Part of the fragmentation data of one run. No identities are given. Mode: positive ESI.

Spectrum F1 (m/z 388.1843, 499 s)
291.131 5
230.100 12
229.095 47
213.102 5
212.069 9
211.090 6
196.077 4
188.066 11
185.105 4
185.075 7
184.073 100
183.090 24
174.064 4
172.015 4
171.011 9
170.090 4
169.077 7
168.079 6
156.080 10
153.004 4
146.058 7
145.000 4
144.074 4
134.068 6
133.061 4
130.066 29
120.078 9
95.081 4

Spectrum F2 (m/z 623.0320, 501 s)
623.032 91
559.013 4
558.019 25
541.010 10
540.007 100
477.988 45
476.996 4
475.995 17
457.983 7
455.985 18
415.972 14
413.974 17
411.975 4
395.962 5
393.969 25
373.962 6
354.937 4
353.959 4
351.962 5
333.949 5
331.951 12
329.958 4
311.945 4
291.941 5
289.938 7
274.931 5
229.153 5
125.988 4

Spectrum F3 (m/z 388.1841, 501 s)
294.081 4
279.145 6
257.105 4
241.097 5
240.063 4
230.099 9
229.097 37
229.060 7
226.050 5
213.124 4
211.082 4
204.094 6
199.088 5
194.057 6
190.043 3
188.069 10
185.078 12
184.074 100
183.093 28
179.068 5
173.088 4
171.005 5
170.086 4
156.080 10
131.067 6
131.050 4
130.062 32
118.060 3

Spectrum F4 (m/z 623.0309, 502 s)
623.031 94
558.016 34
541.006 12
540.005 100
495.997 5
478.987 4
477.988 39
475.993 18
457.980 10
455.988 20
416.953 4
415.973 13
413.974 13
411.976 4
394.968 4
393.972 21
391.979 4
353.957 7
352.943 4
351.956 7
331.950 7
309.956 6
290.925 4
289.945 4
287.949 5
284.125 5
229.154 7
186.122 4

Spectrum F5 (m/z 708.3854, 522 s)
706.326 6
705.335 7
705.292 5
574.251 4
465.269 4
458.187 4
451.292 7
391.275 4
390.149 5
367.214 6
366.210 8
357.184 4
338.218 6
324.134 4
289.170 6
287.099 4
269.150 7
246.128 4
245.130 16
244.127 100
241.144 6
229.155 8
211.138 4
187.110 4
183.148 8
157.062 4
147.073 16
118.089 5

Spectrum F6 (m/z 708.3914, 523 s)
706.316 4
465.274 4
451.284 8
450.192 3
438.195 4
437.182 4
429.150 3
366.203 10
346.169 4
338.204 6
326.210 4
326.131 3
324.132 4
269.150 10
246.137 5
245.133 12
245.110 4
244.128 100
242.160 3
241.154 10
229.150 8
214.159 3
213.158 8
170.056 4
169.129 8
166.085 3
148.075 6
147.074 16

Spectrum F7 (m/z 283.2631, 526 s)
237.103 4
236.093 6
188.045 4
187.039 4
179.115 7
173.988 5
173.125 5
172.116 4
172.025 5
171.012 100
169.045 4
166.072 6
163.148 4
156.997 15
155.020 22
153.004 8
152.113 4
150.062 4
144.045 5
137.007 6
123.114 5
120.077 5
110.058 4
109.100 10

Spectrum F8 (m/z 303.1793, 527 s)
303.177 6
301.182 3
259.110 3
248.116 2
239.094 3
238.098 3
237.095 12
223.097 3
222.104 4
221.104 9
219.083 3
214.109 2
203.093 4
197.057 3
175.009 3
173.010 3
172.987 4
172.013 16
171.012 100
163.058 2
156.994 5
156.017 3
155.016 20
152.997 8
137.006 8
134.107 2
121.012 4
114.090 2

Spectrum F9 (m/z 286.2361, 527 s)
284.290 3
237.096 8
228.096 3
223.146 3
222.103 6
221.098 4
204.088 2
199.102 2
184.056 3
178.130 12
173.127 7
173.013 5
172.994 3
172.014 10
171.011 100
157.012 5
156.994 7
156.019 6
155.138 2
155.017 29
153.001 7
139.025 3
137.006 5
132.097 4
122.011 2
121.013 5
110.067 5
95.085 3

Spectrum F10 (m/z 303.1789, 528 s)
301.150 4
300.993 4
257.189 5
237.100 18
230.076 4
222.107 15
221.097 10
192.008 4
188.143 4
188.092 3
172.019 7
171.014 100
160.088 4
158.967 3
157.013 6
155.021 19
153.001 6
150.056 8
146.029 8
144.075 3
137.002 8
133.029 13
122.014 4
121.016 7
118.995 5
110.057 3
102.053 3
95.080 6

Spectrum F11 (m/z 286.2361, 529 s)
251.149 5
251.103 4
239.109 4
223.165 6
214.132 6
198.087 4
195.048 4
186.104 4
184.095 4
178.135 24
174.065 4
173.125 5
173.009 9
172.014 23
171.069 4
171.013 100
157.995 6
156.010 6
155.017 35
153.007 7
138.983 4
137.003 5
121.011 9
110.071 19
108.063 4
95.082 4

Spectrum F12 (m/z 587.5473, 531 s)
587.546 100
469.155 5
425.184 5
425.119 6
417.088 6
410.204 6
385.179 5
371.157 5
362.146 8
325.079 5
313.196 4
304.023 6
294.100 7
290.100 4
282.168 7
268.136 6
245.060 6
232.115 5
213.089 5
187.007 5
184.072 7
183.151 7
173.085 8
133.062 5
132.099 7
130.063 6
102.056 5
95.085 4

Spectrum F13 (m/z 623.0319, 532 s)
623.031 100
558.017 27
541.003 13
540.006 80
478.994 5
477.988 34
475.992 18
457.980 7
455.985 13
415.970 15
413.975 15
393.969 24
373.960 4
371.966 4
353.957 4
351.958 6
331.952 13
291.938 4
289.939 4
287.946 4
274.928 5
229.158 4

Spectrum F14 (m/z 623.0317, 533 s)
623.032 94
559.012 3
558.018 32
541.009 15
540.004 100
478.990 7
477.990 34
475.990 25
457.980 9
455.989 18
415.970 22
413.974 20
395.963 5
393.970 20
353.959 7
351.958 13
333.951 6
331.953 16
329.959 5
311.944 5
309.951 4
292.930 5
291.936 4
289.944 13
287.953 5
267.941 4
229.157 5
125.988 4

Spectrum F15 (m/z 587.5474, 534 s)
587.551 100
546.309 6
475.180 6
413.270 7
380.180 6
347.077 7
322.143 9
311.070 6
305.227 5
282.277 5
277.084 5
255.091 5
251.103 8
249.130 6
245.110 6
237.119 9
233.091 6
229.148 14
220.151 5
193.061 6
185.052 11
171.077 10
170.061 13
168.069 6
164.925 8
140.080 6
139.052 5
120.077 6

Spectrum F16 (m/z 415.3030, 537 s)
415.301 100
382.299 5
381.284 10
346.139 4
336.225 7
321.152 4
306.095 5
292.179 4
291.168 4
267.121 4
243.121 5
242.096 4
240.085 4
238.054 5
237.158 5
230.078 4
225.125 4
218.075 4
213.107 6
209.090 4
200.073 5
197.099 5
171.093 5
170.078 7
159.114 4
121.081 4
119.085 12
108.088 5

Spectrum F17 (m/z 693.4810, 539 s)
693.477 100
691.298 1
691.245 1
666.280 1
592.245 1
568.208 1
531.264 1
530.683 1
528.216 1
503.326 1
463.188 1
416.151 1
383.219 2
381.148 1
374.240 1
315.098 1
315.064 1
290.062 1
263.143 1
260.136 1
253.024 1
251.141 1
244.125 1
229.148 2
183.156 1
171.109 1
166.050 1
120.082 1

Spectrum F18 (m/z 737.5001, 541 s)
737.504 100
735.351 2
734.326 2
666.256 2
624.264 2
509.209 1
507.194 2
495.228 1
492.195 2
437.186 3
402.202 2
390.156 3
387.718 1
328.033 2
302.117 2
299.140 2
291.031 2
272.154 2
263.130 1
259.082 1
229.155 5
212.138 2
191.086 2
178.117 2
173.003 1
170.074 2
166.091 2
120.079 2

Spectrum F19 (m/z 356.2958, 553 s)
339.164 17
312.183 20
310.118 17
251.127 16
251.097 18
213.141 16
175.068 19
164.080 18
156.073 17
151.079 27
149.060 100
148.086 35
147.075 28
147.045 17
142.078 17
133.069 69
130.061 28
129.054 16
120.055 22
119.050 50
116.010 18

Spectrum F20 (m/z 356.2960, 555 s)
315.277 25
270.978 25
249.162 27
246.086 25
241.128 38
241.061 27
213.104 100
211.036 29
209.055 26
195.087 32
170.064 27
166.082 24
165.090 38
163.075 24
155.073 24
154.012 24
134.066 25
133.065 67
123.045 26
119.051 96
112.037 23
102.042 25
101.041 29
99.026 25
96.994 24
95.021 29

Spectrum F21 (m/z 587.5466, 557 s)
587.547 100
585.533 3
585.215 3
558.028 3
541.238 3
430.180 3
398.234 3
368.210 3
363.169 3
313.115 3
312.254 4
309.209 3
305.239 3
255.234 3
247.129 3
245.124 4
244.127 3
217.100 3
215.121 3
199.181 3
193.093 3
191.071 3
184.076 5
160.068 3
155.085 4
123.043 3
115.054 3
114.057 4

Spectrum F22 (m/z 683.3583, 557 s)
683.365 10
681.294 12
680.282 8
469.224 19
441.235 48
410.245 17
409.241 100
395.216 8
384.214 24
384.180 11
362.135 8
334.132 8
328.153 22
310.173 10
294.176 11
266.187 13
265.178 9
255.114 11
237.156 25
230.111 8
215.139 64
213.124 21
209.162 38
196.101 8
195.107 16
171.071 13
155.077 12
132.074 12

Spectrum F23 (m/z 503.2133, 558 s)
501.250 2
486.308 2
485.306 3
461.275 2
457.219 2
390.121 3
342.143 2
339.137 3
283.137 3
257.090 6
247.126 3
245.091 2
231.113 3
231.093 2
230.102 13
229.150 3
229.096 100
211.087 3
199.107 5
197.124 2
188.070 11
185.079 11
184.075 69
183.090 21
181.080 4
159.086 3
156.073 3
130.065 7

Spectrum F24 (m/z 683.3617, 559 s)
681.302 7
680.285 6
570.297 7
469.238 11
442.240 6
441.236 12
410.250 17
409.245 100
404.167 7
384.207 9
375.215 7
360.191 13
294.183 11
294.164 7
264.170 7
255.131 11
245.119 6
229.157 11
223.124 6
216.129 6
215.138 47
213.121 10
209.163 15
195.111 10
189.053 6
133.083 6
126.089 6
100.072 8

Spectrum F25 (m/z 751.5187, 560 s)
751.518 100
748.287 1
731.300 1
537.326 1
519.224 1
493.245 1
457.165 1
439.261 1
437.173 1
414.129 1
407.269 1
407.119 1
400.058 1
360.186 1
359.075 1
342.314 1
338.105 1
337.161 1
334.091 1
311.142 1
297.249 1
296.201 1
245.114 2
244.129 1
197.210 1
183.152 1
177.107 2
133.082 2

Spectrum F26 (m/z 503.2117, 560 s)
501.277 3
485.308 8
461.271 4
328.173 4
293.126 3
257.094 3
255.149 4
247.130 6
247.093 3
244.129 3
231.110 9
230.101 20
229.097 100
215.083 3
211.085 6
199.109 5
199.084 4
194.191 3
188.070 7
185.109 3
185.078 8
184.074 62
183.091 26
170.061 5
156.086 3
146.055 4
132.097 3
130.065 4

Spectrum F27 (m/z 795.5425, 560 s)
795.549 100
747.312 2
682.255 3
567.193 2
566.758 2
535.002 2
474.168 2
453.087 2
422.161 3
408.152 2
385.132 2
374.091 2
356.156 2
347.160 2
336.194 2
263.142 2
244.126 2
230.120 3
229.158 4
201.126 2
199.111 2
197.075 2
183.148 2
182.080 2
177.111 2
166.029 2
130.052 2
111.082 2

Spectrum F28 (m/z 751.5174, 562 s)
751.519 100
749.506 1
749.431 1
749.362 1
749.261 1
708.388 1
553.706 1
496.183 1
455.232 1
410.180 1
404.185 1
360.191 1
358.179 1
342.197 1
319.160 1
314.082 1
279.157 1
279.130 1
245.104 1
244.125 1
244.073 1
229.149 2
226.126 1
215.138 1
215.085 1
211.149 1
173.075 1
155.085 1

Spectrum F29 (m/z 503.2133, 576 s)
501.374 2
485.306 2
328.159 2
283.143 2
265.135 2
257.090 6
247.132 2
240.065 2
231.108 4
230.099 16
229.096 100
199.104 5
188.070 9
185.075 11
184.075 48
183.089 20
168.077 2
159.092 2
156.080 4
146.059 4
130.063 7

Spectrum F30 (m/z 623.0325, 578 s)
623.032 100
620.447 17
619.439 13
558.018 28
541.008 10
540.008 97
478.986 6
477.991 38
475.993 22
457.986 6
456.995 4
455.988 18
415.972 9
413.977 12
393.969 21
371.964 4
353.951 4
352.944 4
351.962 8
331.954 10
292.925 4
289.943 5
287.947 4
269.937 4
125.990 6

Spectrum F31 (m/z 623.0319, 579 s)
623.034 92
620.443 12
619.444 9
558.016 31
541.005 8
540.005 100
478.985 4
477.989 46
475.991 24
457.980 7
455.987 20
416.952 4
415.972 15
413.978 12
411.981 4
395.967 4
393.970 19
355.282 4
353.961 4
351.957 5
333.946 4
331.949 10
311.943 5
309.949 4
291.934 5
289.942 7
274.930 5
229.156 4

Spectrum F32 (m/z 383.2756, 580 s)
383.277 100
381.286 58
337.232 9
336.227 48
322.213 6
292.174 14
291.166 39
279.166 22
268.100 6
263.136 9
263.097 8
262.104 7
236.107 6
235.116 7
234.112 24
226.159 9
225.162 6
222.059 14
206.112 12
180.099 12
178.129 6
177.051 6
168.104 6
167.067 7
157.129 11
147.043 8
126.090 15
112.074 14

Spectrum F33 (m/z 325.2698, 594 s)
325.270 100
296.201 3
295.200 6
283.313 3
282.307 6
279.173 4
279.129 3
277.137 3
228.162 3
222.122 4
213.069 11
211.054 3
204.079 3
187.096 4
185.070 31
171.192 3
168.059 5
167.063 7
160.104 4
153.062 3
138.131 3
128.013 3
123.050 3
112.078 4
105.071 3
97.102 3

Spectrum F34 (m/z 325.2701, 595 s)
325.271 100
323.196 6
295.199 6
282.168 3
280.156 3
279.170 4
279.096 2
278.152 4
265.097 3
236.095 3
233.902 2
225.116 3
221.156 2
213.067 10
195.064 3
194.092 2
192.079 3
188.073 3
187.103 3
185.070 29
183.087 2
181.135 4
166.089 2
158.058 3
153.067 4
149.085 2
142.161 3
105.068 6

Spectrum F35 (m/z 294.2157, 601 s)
294.217 40
292.197 9
252.150 7
250.161 11
249.158 100
248.150 10
248.120 8
247.141 27
237.106 6
222.163 17
221.163 29
221.106 6
201.106 14
193.135 18
180.129 6
174.097 6
174.061 7
158.057 12
139.070 5
139.023 6
137.069 12
134.098 20
133.044 7
130.061 14
125.069 20
112.072 5
110.939 8
108.045 6

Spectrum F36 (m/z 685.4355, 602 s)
685.436 100
683.329 2
682.261 1
513.233 1
497.267 2
496.271 2
456.281 2
429.335 2
393.168 2
382.118 1
373.122 1
371.162 2
327.103 2
325.092 1
297.119 2
295.008 1
293.206 2
245.138 2
237.123 1
230.107 1
229.150 3
229.127 2
217.087 1
205.194 1
191.146 2
185.165 2
183.094 2
154.086 1

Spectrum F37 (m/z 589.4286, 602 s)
589.431 100
587.545 65
587.410 6
533.264 2
519.247 2
512.357 2
442.164 3
433.257 3
431.115 2
424.233 2
411.195 3
407.147 2
310.308 8
308.301 4
295.124 3
281.085 3
264.053 2
262.136 3
257.130 3
241.095 3
231.107 3
212.086 2
172.041 3
170.055 3
169.064 5

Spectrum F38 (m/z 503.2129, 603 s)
501.376 100
328.171 2
257.091 5
255.147 3
230.100 15
229.097 98
211.095 2
209.056 3
199.107 5
188.069 9
185.078 10
184.074 59
183.090 32
156.079 4
146.061 3
130.063 10

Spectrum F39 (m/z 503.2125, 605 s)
501.375 53
328.163 3
311.134 2
257.094 3
255.147 3
231.112 4
230.098 13
229.096 100
188.069 13
185.105 4
185.080 8
184.074 55
183.090 24
159.090 4
156.080 3
148.059 3
146.059 6
130.064 8

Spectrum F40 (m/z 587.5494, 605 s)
587.550 100
585.510 3
585.401 5
557.986 4
545.302 4
382.025 3
381.165 4
368.156 4
329.104 3
322.308 4
313.050 6
310.242 4
265.053 4
249.053 4
229.096 4
213.115 4
211.167 4
211.100 3
211.011 3
204.058 4
201.978 4
201.123 3
199.180 3
183.149 5
181.097 6
148.052 3
130.067 8

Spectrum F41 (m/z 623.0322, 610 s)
623.034 93
559.009 5
558.018 31
541.005 13
540.006 100
477.989 36
475.994 22
457.981 6
455.988 15
416.955 4
415.971 15
413.974 10
395.965 3
393.972 26
373.970 3
353.951 4
352.944 5
351.956 8
333.948 6
331.954 12
329.953 5
289.944 8
274.934 4
269.938 4
245.938 4
229.152 4
204.973 4

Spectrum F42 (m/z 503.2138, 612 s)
501.375 4
461.281 3
328.162 4
311.135 3
293.125 2
257.089 8
255.149 4
231.103 3
230.100 13
229.096 100
211.086 3
199.108 7
188.069 8
185.105 2
185.080 5
184.075 53
183.089 20
159.094 4
156.079 2
148.058 2
130.064 12

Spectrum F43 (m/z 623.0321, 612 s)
623.032 100
559.020 5
558.018 33
541.013 14
540.005 99
494.011 6
478.989 6
477.990 38
475.997 21
455.987 18
415.973 18
413.972 10
395.966 5
394.974 8
393.967 15
391.976 5
373.962 6
353.954 4
351.954 10
333.947 5
331.952 11
290.925 5
289.942 9
287.946 6
269.937 4
267.940 5
248.977 4
245.933 5

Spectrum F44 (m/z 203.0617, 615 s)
203.063 100
188.039 11
185.040 4
171.086 3
170.082 4
164.041 4
162.117 3
161.113 4
144.078 4
138.059 6
130.063 5
110.056 3
104.048 4

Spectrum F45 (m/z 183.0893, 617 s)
183.089 100
168.080 11
142.066 12
137.100 5
123.053 8
115.049 18
109.066 6
107.074 6

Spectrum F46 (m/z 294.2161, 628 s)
294.216 50
253.165 5
251.073 5
250.158 15
249.161 100
247.146 39
239.146 5
237.112 8
222.169 8
221.164 40
219.149 8
201.109 6
194.153 5
193.134 9
182.049 5
159.056 6
158.059 11
152.107 6
137.071 39
134.094 7
125.069 32
109.031 6
97.028 6

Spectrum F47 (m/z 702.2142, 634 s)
431.085 7
430.090 5
429.088 12
374.075 6
373.079 9
372.095 6
371.099 19
361.024 12
360.025 11
359.027 48
357.069 12
356.071 34
355.071 100
342.011 5
341.018 9
303.016 22
301.059 7
300.062 14
299.060 71
297.079 6
287.012 5
285.009 39
281.050 13
239.094 6
225.042 33
224.065 11
223.064 40
167.053 10

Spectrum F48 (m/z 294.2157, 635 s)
294.217 36
292.201 7
279.083 6
251.142 6
250.161 10
249.160 100
248.137 5
247.145 28
237.123 10
227.097 5
222.168 15
221.164 22
221.114 5
216.158 7
210.057 5
201.108 6
193.130 9
179.063 5
165.062 7
160.858 5
158.058 12
140.070 5
137.069 18
134.094 18
132.048 6
125.069 35
107.083 7

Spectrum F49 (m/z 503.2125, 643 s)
501.376 5
468.068 3
444.356 3
357.100 3
328.167 3
319.083 4
303.252 3
295.112 3
258.088 3
257.092 4
255.152 5
241.131 3
230.099 10
229.096 100
199.105 6
194.059 5
188.071 10
185.075 14
184.074 83
183.090 13
176.062 3
159.095 4
156.081 3
156.055 3
146.057 4
143.081 3
131.072 4
130.063 11

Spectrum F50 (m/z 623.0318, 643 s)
623.031 100
559.015 5
558.015 30
541.005 15
540.006 90
477.988 50
476.997 6
475.989 16
455.983 18
415.970 10
413.981 15
395.967 5
393.965 24
381.146 5
373.958 10
352.951 5
351.958 16
349.960 4
333.950 9
331.948 11
311.945 5
291.945 5
290.920 5
287.944 4
248.977 6
245.936 12
222.969 4
125.989 6

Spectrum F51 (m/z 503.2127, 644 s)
501.378 5
501.299 3
501.193 4
356.165 3
328.162 3
295.108 3
258.088 3
257.092 4
241.132 3
231.109 3
230.095 20
230.060 5
229.096 100
229.059 5
217.091 3
211.142 3
211.088 6
199.104 7
188.067 16
185.106 4
185.076 12
184.074 73
183.089 12
156.084 2
146.062 3
143.070 2
142.065 2
130.063 8

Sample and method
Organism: Staphylococcus aureus
Instrument: maXis
Run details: medium: BHI liquid medium; material: culture supernatant XAD16 extract; setting: anaerobic culture; treatment: monoculture; strain: JE2; method: C18 reversed phase, ESI positive, maXis Q-TOF
Project: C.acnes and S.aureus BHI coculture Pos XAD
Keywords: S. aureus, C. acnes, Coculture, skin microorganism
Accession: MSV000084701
